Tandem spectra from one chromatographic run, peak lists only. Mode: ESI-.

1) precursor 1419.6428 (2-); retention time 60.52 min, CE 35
863.5200:25 877.5790:20 923.3646:19 1007.6432:13 1025.5271:26 1043.5861:14 1093.7495:16 1135.5999:14 1153.4379:36 1171.4915:90 1189.5608:57 1213.5629:58 1231.4551:73 1273.4884:54 1315.4800:14 1359.5031:22 1377.5933:100 1401.4294:80

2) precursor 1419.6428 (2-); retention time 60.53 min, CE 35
863.4886:24 877.5432:15 923.4226:25 967.4348:15 1025.6787:25 1043.4801:15 1067.5822:18 1135.4329:18 1153.5269:58 1171.4325:100 1189.5985:63 1213.5059:60 1231.5361:98 1255.5210:21 1273.4384:58 1359.5789:17 1377.4714:78 1401.4426:83

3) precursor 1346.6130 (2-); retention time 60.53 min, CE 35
1231.6008:16 1273.5222:100 1314.9478:2 1315.6218:4 1328.6198:3 1357.5249:3 1377.5636:2 1419.5541:85 1461.3788:12 1976.0428:18

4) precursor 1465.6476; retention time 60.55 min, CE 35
468.2003:23 746.5597:16 1073.7742:19 1143.0173:23 1204.3928:13 1221.2190:54 1273.8854:17 1288.8038:21 1306.9426:51 1307.9060:50 1376.7051:15 1407.9685:36 1422.8057:54 1430.8011:31 1435.7279:100 1436.6428:37 1448.7711:72 1449.6251:28

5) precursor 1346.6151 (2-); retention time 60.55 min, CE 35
1231.5814:14 1232.6045:11 1273.5629:100 1274.5765:78 1316.4543:3 1329.6349:2 1357.3528:3 1358.4268:3 1378.6594:4 1419.5533:88 1420.5828:82 1461.4397:7 1462.4603:13 1985.6843:11

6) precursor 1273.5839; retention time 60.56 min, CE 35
864.4846:24 924.4666:33 968.5626:27 1008.4882:24 1010.4288:26 1025.7056:23 1026.5125:83 1027.4900:29 1044.5720:71 1045.6102:25 1068.5244:26 1086.5310:47 1094.6168:51 1214.5652:51 1215.5942:22 1231.9594:23 1232.6060:100 1233.5684:40

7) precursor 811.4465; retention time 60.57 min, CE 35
425.4041:18 453.3353:18 471.3929:7 473.4119:40 509.5332:5 513.6049:5 541.4764:31 543.5552:13 551.4949:5 569.5281:15 630.3753:12 631.5045:100 649.4109:8 749.4363:11 767.6217:8 789.2025:5 792.5900:14 793.4924:6

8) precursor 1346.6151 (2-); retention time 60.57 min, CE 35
869.3936:20 928.7001:11 1004.7474:21 1049.0295:22 1228.8274:15 1231.6681:16 1271.4385:43 1273.2782:41 1295.6943:10 1301.6437:31 1310.6062:24 1314.3524:10 1315.6646:12 1316.6277:19 1327.5396:100 1328.6025:58 1419.4601:36 1461.6281:14

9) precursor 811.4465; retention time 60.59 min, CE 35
441.4549:9 453.4743:14 471.4175:4 473.5489:37 541.6129:24 543.3792:4 569.3074:10 630.6861:9 631.4498:100 649.5235:14 748.7569:5 749.7410:5 762.0186:4 766.6147:5 767.5159:10 780.5460:5 792.6339:9 793.5441:11

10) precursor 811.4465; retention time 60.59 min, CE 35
425.4387:8 453.4235:24 454.3911:8 471.5775:8 473.5002:44 474.4685:11 513.4550:5 541.4467:20 542.4452:16 543.4249:8 569.6092:7 631.4272:100 632.4807:42 649.5814:12 749.4411:5 767.5545:19 768.5278:7 793.5444:11

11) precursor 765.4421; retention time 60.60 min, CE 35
343.3218:11 344.3229:19 359.3738:22 371.2217:16 457.2529:10 520.6241:11 569.4712:49 589.4340:74 618.6064:11 631.3766:21 670.2807:14 703.7119:10 705.7481:17 707.4525:11 720.4641:24 721.5204:28 734.4816:19 747.3727:100

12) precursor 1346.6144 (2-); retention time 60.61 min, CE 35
1231.5784:10 1232.7056:6 1273.5912:100 1274.5352:81 1315.7441:5 1316.5381:2 1328.5269:2 1357.4056:3 1378.6722:3 1419.5546:74 1420.6008:77 1461.4592:7 1462.4132:8

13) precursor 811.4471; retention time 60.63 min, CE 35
425.4007:14 441.4625:9 453.3934:20 471.3456:7 473.4207:42 513.4064:3 541.5987:33 543.5215:15 569.6143:7 587.3954:12 630.7023:9 631.5748:100 649.7236:7 766.4425:14 767.4858:9 778.5176:5 792.4573:12 793.5844:6

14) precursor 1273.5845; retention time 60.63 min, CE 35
827.5521:11 863.3434:29 877.2499:13 881.5459:19 905.4269:11 923.5728:30 967.4056:27 1007.5721:29 1009.3512:18 1025.4677:83 1043.6294:72 1051.4644:15 1061.5691:30 1067.4021:29 1085.5366:45 1093.4185:41 1213.4014:47 1231.6599:100

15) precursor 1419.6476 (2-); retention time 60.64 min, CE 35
923.5031:26 967.4403:28 1025.5410:25 1093.4215:24 1153.4979:36 1171.5642:100 1172.5621:59 1189.4980:68 1190.5417:27 1213.5133:80 1214.5791:26 1231.5081:98 1232.4575:47 1273.4893:48 1377.5094:100 1378.6088:50 1401.4384:75 1402.4240:45

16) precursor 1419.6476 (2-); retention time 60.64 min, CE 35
863.4648:16 923.5776:13 967.4591:21 1025.4734:22 1043.5084:16 1067.4344:14 1093.4333:16 1135.5901:15 1153.6448:27 1171.5133:100 1189.4741:65 1213.4813:66 1231.5259:87 1273.5226:50 1315.4237:19 1359.7500:13 1377.5908:84 1401.5293:65

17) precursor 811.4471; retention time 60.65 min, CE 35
425.5119:7 453.4335:15 454.3425:7 471.4838:5 473.4702:29 474.4315:15 513.5590:5 541.5931:18 542.6312:11 543.4702:6 569.3746:11 631.4914:100 632.4422:37 649.4665:8 767.6072:8 768.6629:8 793.4261:5 794.4360:4

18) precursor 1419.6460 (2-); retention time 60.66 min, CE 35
1026.4913:25 1094.4933:21 1154.6050:33 1171.4108:45 1172.5730:100 1173.5686:22 1189.5879:36 1190.6177:60 1213.7773:34 1214.6124:49 1231.5339:42 1232.5283:65 1274.4563:61 1377.5952:45 1378.6167:70 1379.4846:23 1401.5271:31 1402.5220:57

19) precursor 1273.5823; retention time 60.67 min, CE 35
749.2717:8 835.4891:8 863.3701:10 877.6378:7 881.4824:16 923.4023:17 967.3965:24 989.6281:8 1007.4597:19 1009.5573:14 1025.0378:12 1025.6791:40 1043.5236:48 1067.4980:12 1085.4529:42 1093.3975:20 1213.6487:27 1231.4878:100

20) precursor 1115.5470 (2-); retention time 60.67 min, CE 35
702.4048:23 727.3347:16 791.5818:15 810.7625:17 846.8440:18 915.6927:17 971.5522:29 985.8258:27 1053.9563:20 1055.2621:15 1085.8472:36 1097.6552:47 1098.8745:35 1832.7950:20 1912.5618:18 1954.5935:100 1978.7760:14 1986.2947:23

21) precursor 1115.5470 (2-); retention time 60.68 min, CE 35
683.2694:14 854.5967:20 880.2294:15 941.5573:14 982.4122:14 989.8939:14 998.8584:23 1011.9000:14 1052.0103:29 1053.3003:22 1073.4442:21 1085.4161:26 1095.1367:15 1097.5503:19 1922.1638:35 1979.3059:24 1980.8776:19 1992.1649:100

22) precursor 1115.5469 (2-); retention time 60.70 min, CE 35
533.4565:20 724.3409:30 790.7044:18 816.3204:21 886.4630:25 891.5544:14 942.5920:25 988.6169:32 999.5657:24 1028.5579:17 1037.5166:31 1044.4456:32 1072.4202:15 1097.6351:100 1891.7531:18 1955.8568:33 1961.9846:16 1998.0593:15

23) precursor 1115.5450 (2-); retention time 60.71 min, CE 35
517.5630:69 599.7505:73 714.5265:27 757.8969:45 789.3812:52 854.7903:36 868.3282:100 950.1157:28 1000.4352:49 1013.3896:83 1030.6418:36 1085.7097:82 1096.6848:64 1296.1620:46 1840.7186:39 1903.4998:31 1985.5359:33 1989.9290:28

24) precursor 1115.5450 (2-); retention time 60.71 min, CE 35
472.5466:34 556.2399:39 607.4423:47 810.7115:89 831.2950:64 889.3928:57 1043.4053:45 1068.6613:35 1071.2990:86 1072.5247:42 1085.5099:75 1086.8508:100 1097.7509:100 1098.6930:50 1419.5839:42 1861.5795:38 1974.0094:58 1992.8365:45

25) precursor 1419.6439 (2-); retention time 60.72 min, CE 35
1094.4331:24 1153.4764:20 1154.5101:21 1171.4825:53 1172.5588:97 1189.5608:26 1190.5696:53 1213.6495:27 1214.4631:42 1231.4694:39 1232.5621:100 1274.4575:63 1377.5515:40 1378.5684:79 1379.5615:25 1401.2593:31 1402.4551:67 1990.1957:29

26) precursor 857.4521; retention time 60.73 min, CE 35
427.3004:31 496.5897:27 504.3569:29 514.3421:27 529.5153:64 710.6837:48 711.4698:67 726.4191:34 727.5821:59 769.3785:35 793.4481:34 795.2953:69 796.4431:47 812.5010:67 813.6049:100 825.7748:26 826.6537:99 839.4270:91

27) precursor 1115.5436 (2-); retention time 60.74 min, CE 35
574.6368:2 683.2095:3 708.8317:2 789.5508:4 811.8033:3 887.3744:4 971.6185:4 992.6892:3 1041.7944:3 1085.7677:6 1097.4336:3 1954.2196:3 1982.7611:3 1998.1589:100

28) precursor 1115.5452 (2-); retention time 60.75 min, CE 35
608.3538:25 749.4978:31 798.6823:37 809.6868:100 812.5917:17 816.1404:20 889.6359:76 954.4338:18 967.6785:28 985.5883:48 1053.5217:28 1071.6050:38 1084.7950:22 1085.6409:49 1096.9158:28 1097.9497:21 1972.2341:55 1974.8829:19

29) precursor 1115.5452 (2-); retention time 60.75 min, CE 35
370.2339:44 629.7288:39 640.7681:36 808.5803:42 887.5709:32 888.5934:34 942.3585:54 972.4775:72 986.5448:32 1048.4368:37 1071.4712:71 1085.1064:48 1085.9928:93 1094.8649:32 1097.9351:100 1098.8881:37 1965.3518:37 1999.2159:59

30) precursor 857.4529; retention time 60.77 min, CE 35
330.6957:39 397.3139:33 468.4755:61 530.5215:56 542.3475:39 557.2316:34 560.3123:70 565.1528:41 604.0135:58 729.5710:26 736.2016:89 769.4587:63 784.7131:35 813.4698:100 827.3720:82 835.2527:37 838.8500:80 839.7009:58

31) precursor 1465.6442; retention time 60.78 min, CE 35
923.5975:13 944.7949:17 950.8340:6 1077.3958:11 1156.4897:20 1190.6355:20 1205.8716:12 1252.9824:5 1385.0862:10 1394.1035:20 1421.2599:8 1443.4452:7 1444.6013:100 1445.7186:53

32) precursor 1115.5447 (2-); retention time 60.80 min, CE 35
596.2015:97 724.8165:72 789.3972:80 802.7614:76 804.7181:73 827.4827:52 1001.6046:57 1003.0531:49 1019.8296:56 1058.3938:46 1072.7686:77 1085.5237:53 1086.5079:46 1099.5225:47 1858.3536:69 1951.9934:100 1988.0682:61 1994.3441:91

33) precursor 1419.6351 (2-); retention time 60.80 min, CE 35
1009.4594:22 1154.6311:40 1171.6125:51 1172.5112:100 1189.4246:30 1190.5342:65 1213.5835:33 1214.5634:55 1231.4810:52 1232.5212:91 1273.4788:33 1274.4554:47 1377.5342:40 1378.6262:90 1379.5942:32 1401.5281:34 1402.5211:71 1992.9767:48

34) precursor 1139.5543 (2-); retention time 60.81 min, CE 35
624.3386:2 723.5539:3 831.1848:5 870.9225:9 894.5066:3 937.7535:3 953.3945:6 956.4800:100 957.2040:11 962.5995:21 963.3383:3 971.6940:18 1014.8694:3 1117.7166:3 1121.7268:5 1288.4856:5 1943.6415:12 1975.3392:3

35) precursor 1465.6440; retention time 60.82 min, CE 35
509.0394:11 527.5399:52 916.3690:28 1064.4509:14 1091.6564:19 1094.9375:6 1129.4210:9 1191.5695:11 1268.5247:12 1377.1489:13 1404.6968:6 1420.7355:5 1444.5505:73 1445.6595:100 1446.6982:12 1447.7438:38

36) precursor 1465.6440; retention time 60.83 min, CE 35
528.9666:14 955.5155:13 1052.5961:26 1056.4490:16 1185.5266:61 1316.5067:34 1346.6295:14 1393.2250:39 1406.8960:25 1421.1565:33 1422.5055:31 1424.1066:54 1428.7422:26 1429.8632:30 1445.0769:76 1445.8417:84 1446.7456:65 1447.8156:100

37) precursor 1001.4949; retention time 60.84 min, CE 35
590.6931:33 596.1206:24 772.5156:40 810.7479:25 828.9507:27 860.3055:33 872.6775:41 916.5308:24 938.6364:28 939.5942:68 956.6709:63 957.6342:38 970.7014:30 971.6147:61 979.3453:82 981.5422:25 983.5309:100 984.2366:46

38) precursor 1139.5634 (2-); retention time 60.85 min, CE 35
870.9291:2 879.5087:7 880.1765:3 947.7693:3 956.4790:37 962.5288:12 971.3215:9 1121.3882:4 1943.5875:2 1969.4479:8 1982.6825:100

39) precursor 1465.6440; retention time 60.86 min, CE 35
1046.7550:5 1183.3654:7 1216.4396:8 1258.4683:12 1259.7069:14 1276.6505:21 1303.0645:3 1316.8547:3 1333.9634:14 1401.6998:7 1444.5616:35 1445.7435:100 1446.6591:4

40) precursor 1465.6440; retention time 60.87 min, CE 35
914.4105:24 962.9445:15 1209.8179:21 1314.7610:26 1343.1246:29 1348.6915:26 1352.0061:32 1376.4584:32 1404.6086:30 1405.7273:18 1415.2104:16 1418.0331:32 1422.3193:18 1423.0082:31 1435.1874:31 1445.0155:64 1445.7664:100 1449.1573:41

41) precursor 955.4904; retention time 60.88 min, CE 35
407.3003:6 423.4368:14 451.4579:16 469.4739:4 471.3846:35 539.4713:42 585.3849:6 611.4531:14 629.5391:38 647.6445:4 747.4457:25 765.5049:8 791.5095:5 809.4821:28 893.5780:24 910.6320:8 911.4804:6 937.4426:100

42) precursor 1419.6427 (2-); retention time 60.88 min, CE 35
877.5215:11 881.5859:12 923.5647:13 967.3975:15 1009.4308:14 1025.4978:22 1043.6079:18 1093.5022:16 1135.5094:11 1153.4336:34 1171.5159:100 1189.5659:56 1213.5640:60 1231.4277:87 1273.4890:33 1359.5542:12 1377.5316:76 1401.3550:57

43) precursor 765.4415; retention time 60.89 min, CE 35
360.2276:7 390.4758:7 437.4138:24 457.6608:22 554.2599:17 557.2847:18 569.4642:56 587.1685:6 589.4376:100 593.3392:11 603.9912:15 631.1735:13 641.3264:8 659.7529:28 705.4884:21 729.5721:19 734.6884:10 747.4613:82

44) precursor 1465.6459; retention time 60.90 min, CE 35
753.1345:18 837.6870:22 1116.9646:22 1134.6782:19 1197.7817:22 1242.6041:42 1277.9629:69 1336.5100:11 1365.5690:15 1390.6965:23 1406.4556:15 1422.2125:18 1423.0214:100 1435.8207:14 1439.4318:31 1446.4872:18 1447.8291:57 1448.6036:50

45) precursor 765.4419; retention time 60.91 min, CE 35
457.5289:10 466.1896:10 527.5582:20 557.5446:13 569.4130:24 589.4432:100 603.7179:10 611.1672:13 611.7901:9 685.4338:12 689.4694:34 703.6797:16 705.4708:20 710.5891:17 713.5418:7 720.6099:9 721.3787:17 747.4564:82

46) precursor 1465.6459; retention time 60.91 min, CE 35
862.4556:7 898.3325:8 921.3020:20 987.4955:15 1070.8182:51 1190.6431:8 1261.1298:38 1307.0642:16 1337.5864:7 1419.1295:18 1422.8269:43 1424.1266:8 1427.5486:14 1434.3486:13 1443.3660:18 1446.9169:15 1448.5402:100 1449.9343:26

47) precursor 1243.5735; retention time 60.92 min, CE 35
851.3749:11 871.5109:12 923.3853:23 925.5140:9 949.5232:11 959.5299:10 967.5112:55 977.4624:16 995.5511:37 1009.4246:44 1013.5820:31 1031.5605:12 1051.3585:11 1055.3594:21 1093.5867:42 1183.4951:44 1201.4904:100 1224.6853:19

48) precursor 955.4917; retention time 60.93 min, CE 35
423.3952:13 439.3115:6 451.4749:19 471.3266:41 483.2127:4 539.5215:49 567.5148:5 585.5165:5 611.3603:23 629.4517:45 746.9572:4 747.5773:36 765.5152:6 809.5392:35 893.5366:44 911.4987:6 936.8843:19 937.5082:100

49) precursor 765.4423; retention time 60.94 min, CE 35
455.4876:15 456.2207:15 569.4362:28 570.5326:69 571.4250:33 589.5594:85 590.6983:80 631.0834:33 650.4763:24 660.4121:17 688.3863:20 689.6898:19 690.4630:16 705.4230:33 706.4460:51 722.5051:43 747.5560:64 748.5359:100

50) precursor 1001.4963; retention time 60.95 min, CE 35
457.2015:18 494.5532:16 615.3618:22 671.2379:16 702.5110:50 789.5844:27 821.5287:18 873.9264:16 885.9102:16 904.5294:32 924.2736:27 940.3677:27 957.3712:18 958.7065:82 972.7290:100 980.2681:17 983.3811:22 984.5925:63

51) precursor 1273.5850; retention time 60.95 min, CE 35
749.5535:7 863.5101:12 881.5524:10 923.4995:8 967.4745:19 989.5481:6 1007.5166:15 1009.3226:9 1025.5315:32 1043.4417:33 1051.4470:6 1061.5510:6 1067.5808:7 1085.3875:11 1093.4928:22 1213.5529:25 1231.5037:100 1254.6813:13

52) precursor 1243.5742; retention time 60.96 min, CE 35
863.4531:22 871.4897:13 923.5486:29 949.3190:12 967.4987:75 977.5723:14 995.4723:62 1009.4745:47 1013.6031:46 1031.6136:13 1037.5126:10 1051.4358:9 1055.4548:33 1073.4650:9 1093.4222:36 1183.5505:65 1201.5372:100 1224.4429:19

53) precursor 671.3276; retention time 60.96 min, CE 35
197.2238:6 223.1261:4 241.1607:20 428.8063:2 429.5048:7 447.2972:100 626.5102:2 627.5573:8 635.2733:2 640.4599:3 652.2859:4 653.4039:40 662.0112:2

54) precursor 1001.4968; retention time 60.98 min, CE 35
469.2961:23 534.3605:11 568.5106:12 600.5011:13 687.8606:11 705.6058:17 802.3033:26 803.1338:20 872.5883:14 891.7080:24 940.2682:13 957.4316:12 958.4635:100 960.3113:42 971.5833:35 972.7726:60 983.6292:73 984.4697:47

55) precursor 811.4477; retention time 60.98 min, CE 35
337.1568:7 453.4957:17 470.3796:6 473.4003:41 493.6830:5 513.5256:9 541.4758:29 543.3766:19 569.5114:16 584.6048:5 631.5320:100 649.3234:21 724.5823:5 766.5117:7 767.5672:12 781.6255:9 792.5099:8 802.0112:5

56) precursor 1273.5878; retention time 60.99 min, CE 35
881.6191:13 923.4926:13 967.6482:13 1007.4628:11 1008.5273:11 1009.4570:11 1025.4778:42 1026.5331:22 1043.5066:35 1044.6343:18 1067.4514:15 1085.4807:25 1086.5033:15 1093.4432:26 1213.5918:29 1214.4989:20 1231.5270:100 1232.5217:69

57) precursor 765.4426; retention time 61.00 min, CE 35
457.3621:25 499.6848:17 541.4500:22 569.5220:44 570.5402:20 587.4583:31 589.4446:100 590.5209:88 631.4697:14 648.3608:31 666.0568:13 685.7718:26 690.5742:14 705.5521:22 721.6739:17 744.2952:16 747.4315:90 748.4460:76

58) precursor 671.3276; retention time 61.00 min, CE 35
197.1105:6 223.1127:8 241.1605:17 429.2779:6 447.3050:100 626.4941:5 627.3998:10 640.4128:3 652.6602:12 653.3281:44

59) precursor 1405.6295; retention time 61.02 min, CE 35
863.4633:11 877.4834:18 919.2977:16 967.5223:16 995.5256:17 1013.6478:16 1093.5825:22 1139.5452:42 1157.6011:70 1175.4424:35 1181.5154:17 1199.4457:37 1217.5402:60 1243.7126:14 1259.4111:36 1345.5479:24 1363.6057:100 1387.3844:56

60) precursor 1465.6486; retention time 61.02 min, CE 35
1058.8335:25 1135.4683:44 1149.7239:23 1206.8761:36 1231.6920:29 1250.2194:28 1301.4293:25 1327.2828:100 1352.7458:95 1418.4706:29 1422.5760:25 1425.2332:23 1435.5858:48 1437.7194:66 1446.4574:55 1448.8295:84 1449.6301:24 1451.8744:65

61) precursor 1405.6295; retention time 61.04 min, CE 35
877.3852:27 995.5441:23 1093.4276:22 1139.4561:51 1140.5413:19 1157.4548:77 1158.5120:35 1175.5597:31 1176.5420:19 1199.4805:63 1217.4229:75 1218.5614:30 1243.5800:23 1259.4526:33 1345.5222:32 1363.5934:100 1364.6727:47 1387.4736:79

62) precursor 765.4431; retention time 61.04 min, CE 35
437.3344:28 452.4924:26 456.2467:20 557.4996:13 569.4742:45 570.4086:27 585.5933:15 589.4532:64 590.6193:84 683.9084:15 685.4271:14 690.5272:13 706.4330:21 721.3510:16 722.4171:22 734.8172:43 747.4706:100 748.5405:94

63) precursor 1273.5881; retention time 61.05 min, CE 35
863.4326:18 923.4604:18 967.5251:19 968.4215:13 1007.5903:14 1009.4528:10 1025.4619:31 1026.5540:17 1043.4771:34 1044.5947:17 1067.4851:12 1085.5109:20 1093.5410:24 1094.5098:11 1213.5151:26 1214.6042:14 1231.5347:100 1232.5956:50

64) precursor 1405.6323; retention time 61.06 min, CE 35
817.4464:13 877.5062:20 923.5306:17 995.6833:16 1013.5032:13 1075.4275:15 1093.4026:24 1121.5504:16 1139.6075:55 1157.6191:85 1175.4768:44 1199.5393:54 1217.5410:64 1259.5186:37 1345.5377:37 1363.5068:100 1386.9673:16 1387.6205:48

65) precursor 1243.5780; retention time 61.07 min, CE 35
851.5886:8 863.3698:9 905.4193:11 907.4447:10 923.5508:20 949.3267:9 959.4918:8 967.5642:61 977.4824:12 995.4928:33 1009.3186:34 1013.5062:37 1031.5416:10 1055.3967:15 1093.3959:32 1183.4636:40 1201.4722:100 1224.7058:12

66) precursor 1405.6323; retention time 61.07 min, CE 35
877.4832:36 995.5415:26 1093.5310:26 1139.4840:43 1140.4913:21 1157.4937:68 1158.5078:27 1175.5973:48 1199.4729:59 1217.4158:71 1218.5771:19 1259.4720:33 1345.5208:25 1346.5303:23 1363.4928:100 1364.6289:39 1387.4792:56 1388.5876:26

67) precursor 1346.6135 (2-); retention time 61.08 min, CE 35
1231.7058:4 1273.5745:100 1315.4218:3 1328.5144:6 1419.5114:88

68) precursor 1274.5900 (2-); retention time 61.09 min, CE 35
863.4456:12 923.4379:11 967.4604:23 1007.4457:9 1009.5554:13 1025.5212:35 1026.5144:20 1043.5510:25 1044.5546:16 1067.4750:13 1085.5408:19 1086.3816:11 1093.5386:18 1094.6067:13 1213.5436:31 1214.4072:12 1231.5397:100 1232.5864:48

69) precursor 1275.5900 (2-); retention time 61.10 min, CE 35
864.5854:13 967.5248:9 968.4536:16 1008.4741:13 1010.2002:13 1025.7275:11 1026.5321:33 1027.4749:9 1044.6556:28 1045.6470:14 1068.5671:10 1086.5018:17 1094.5779:19 1214.4263:42 1215.5164:16 1231.4824:9 1232.5430:100 1233.5165:51

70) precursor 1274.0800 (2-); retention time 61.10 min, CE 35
749.5611:6 863.4141:12 877.4567:6 881.7065:7 923.4603:11 967.5366:16 1007.5312:18 1009.3923:10 1025.4524:39 1043.5603:30 1051.4934:7 1067.3698:9 1085.5049:19 1093.5232:14 1189.5587:10 1213.5760:21 1231.5530:100 1232.6250:8

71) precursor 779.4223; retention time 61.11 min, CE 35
395.3235:3 423.2380:3 441.2035:5 451.4754:11 471.3968:40 491.3101:3 493.5714:4 513.5978:4 539.5589:4 547.5246:4 567.4642:6 629.3815:100 735.4716:4 748.1970:2 749.7568:8 756.4914:2 760.5121:7 761.6071:3

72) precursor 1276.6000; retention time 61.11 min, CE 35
925.4773:10 969.5916:13 1009.5187:13 1027.4985:27 1028.6565:8 1044.7848:9 1045.5833:28 1053.5903:8 1063.6083:9 1069.4552:16 1087.4556:21 1095.5082:21 1191.5293:8 1215.5663:32 1216.5793:12 1232.8646:13 1233.5798:100 1234.5115:34

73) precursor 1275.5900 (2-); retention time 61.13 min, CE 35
924.4713:15 967.8456:12 968.6106:17 1008.6493:14 1010.3954:13 1025.5159:10 1026.5355:27 1027.4792:10 1044.5205:33 1045.5785:9 1068.4888:10 1086.5334:22 1094.5371:19 1214.4380:32 1215.5470:12 1231.7172:17 1232.6099:100 1233.5681:37

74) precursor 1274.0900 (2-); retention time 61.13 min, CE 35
863.5215:12 881.5507:11 923.3856:13 967.5153:21 989.5746:9 1007.6072:12 1009.3282:11 1025.4507:42 1026.5842:8 1043.5256:35 1051.5078:11 1061.5667:6 1067.5159:8 1085.4003:22 1093.5066:23 1213.5474:27 1231.5200:100 1232.6287:13

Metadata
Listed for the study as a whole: food metagenome, blank sample
Instrument: LTQ-FT (Thermo Fisher Scientific)
Sample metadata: food: Natto; organism: food metagenome
Project: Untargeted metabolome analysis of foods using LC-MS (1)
